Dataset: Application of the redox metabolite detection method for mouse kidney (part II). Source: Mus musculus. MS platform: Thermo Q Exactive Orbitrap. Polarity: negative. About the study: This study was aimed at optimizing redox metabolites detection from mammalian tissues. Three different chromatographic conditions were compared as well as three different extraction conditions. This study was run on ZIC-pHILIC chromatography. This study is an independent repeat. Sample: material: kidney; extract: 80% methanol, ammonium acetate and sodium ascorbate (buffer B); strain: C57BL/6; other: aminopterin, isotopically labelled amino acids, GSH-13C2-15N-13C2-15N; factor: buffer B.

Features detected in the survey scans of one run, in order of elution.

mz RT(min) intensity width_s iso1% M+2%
89.024 0.15 2.7e5 55 - -
114.936 0.25 1.8e5 90 - -
135.971 0.30 6.0e5 12 - -
91.022 0.35 6.3e5 60 3 -
96.977 0.35 3.2e5 36 - -
86.000 0.65 1.6e5 75 - -
95.980 0.68 3.9e5 24 - -
135.971 0.70 6.7e5 15 3 -
166.054 0.70 4.5e5 15 - -
88.040 0.75 7.7e4 51 - -
76.970 0.93 5.3e5 18 - -
96.977 1.13 2.8e5 21 - -
94.993 1.13 9.9e4 42 - -
129.092 1.23 2.1e5 20 - -
156.952 1.25 9.5e4 61 - -
121.029 1.28 4.5e5 27 - -
135.971 1.38 6.8e5 14 - -
76.970 1.38 5.5e5 15 - -
95.980 1.38 4.2e5 42 - -
320.896 1.45 1.2e5 27 - -
166.054 1.50 5.1e5 51 - -
116.929 1.50 2.8e5 19 - -
96.977 1.55 3.0e5 22 - -
276.932 1.55 7.6e4 22 - -
146.966 1.60 1.9e5 63 - -
105.936 1.70 2.2e5 96 - -
107.934 1.70 1.3e5 96 - -
169.087 1.70 7.1e4 13 - -
91.022 1.73 6.8e5 60 - -
462.257 1.73 6.1e5 6 81 -
841.509 1.73 4.6e5 9 53 -
769.507 1.73 4.2e5 7 69 -
793.507 1.73 3.6e5 7 50 -
721.506 1.73 3.1e5 6 - -
402.745 1.73 2.7e5 6 - -
795.520 1.73 2.2e5 6 - -
839.493 1.73 1.9e5 6 - -
485.249 1.73 1.9e5 7 59 -
861.555 1.73 1.8e5 7 - -
486.257 1.73 1.7e5 7 33 -
123.902 1.73 1.6e5 48 - -
815.492 1.73 1.5e5 7 - -
83.060 1.73 1.5e5 9 - -
83.059 1.73 1.2e5 6 - -
476.272 1.73 9.7e4 6 38 -
473.250 1.73 9.1e4 7 88 -
592.365 1.73 8.1e4 6 84 -
585.436 1.75 3.1e5 7 46 -
445.278 1.75 1.0e5 7 29 -
392.761 1.75 8.9e4 7 - -
881.524 1.75 6.3e5 9 55 -
473.310 1.75 5.9e5 7 47 -
909.554 1.75 5.8e5 7 45 18
808.516 1.75 5.3e5 9 49 -
771.522 1.75 4.3e5 12 - -
416.761 1.75 3.9e5 3 46 -
390.745 1.75 3.7e5 7 43 -
475.265 1.75 2.3e5 6 62 -
474.256 1.75 2.0e5 5 61 -
833.522 1.75 1.9e5 7 - -
832.517 1.75 1.6e5 7 - -
830.500 1.75 1.4e5 7 - -
489.278 1.75 1.2e5 6 - -
473.283 1.75 1.1e5 7 - -
96.170 1.75 1.1e5 6 - -
719.491 1.75 1.0e5 4 - -
90.060 1.75 9.3e4 7 - -
96.169 1.75 8.5e4 6 - -
393.263 1.75 7.7e4 4 57 -
83.172 1.75 7.2e4 6 - -
96.282 1.75 7.1e4 6 - -
457.279 1.77 1.9e5 8 32 -
403.247 1.77 7.7e4 4 - -
857.524 1.78 5.8e5 10 51 -
772.531 1.78 4.0e5 17 - -
786.538 1.78 3.3e5 6 37 -
883.537 1.78 3.2e5 7 57 -
627.502 1.78 2.9e5 7 54 18
789.531 1.78 2.5e5 16 - -
403.754 1.78 1.8e5 7 68 -
837.552 1.78 1.5e5 7 - -
365.343 1.78 1.5e5 11 - -
351.220 1.78 1.4e5 19 - -
831.506 1.78 1.3e5 6 - -
403.232 1.78 1.2e5 7 35 -
736.524 1.78 1.2e5 4 - -
395.248 1.78 1.0e5 4 - -
90.062 1.78 9.5e4 7 - -
366.347 1.78 8.6e4 4 - -
417.248 1.78 8.5e4 6 - -
98.398 1.78 8.5e4 6 - -
295.183 1.78 7.7e4 9 - -
432.279 1.80 1.8e5 10 34 -
321.211 1.80 6.9e5 8 23 -
890.560 1.80 3.8e5 13 - -
876.581 1.80 3.6e5 16 - -
441.253 1.80 3.5e5 7 19 -
381.232 1.80 3.0e5 7 - -
362.237 1.80 2.4e5 10 26 -
421.227 1.80 2.2e5 8 - -
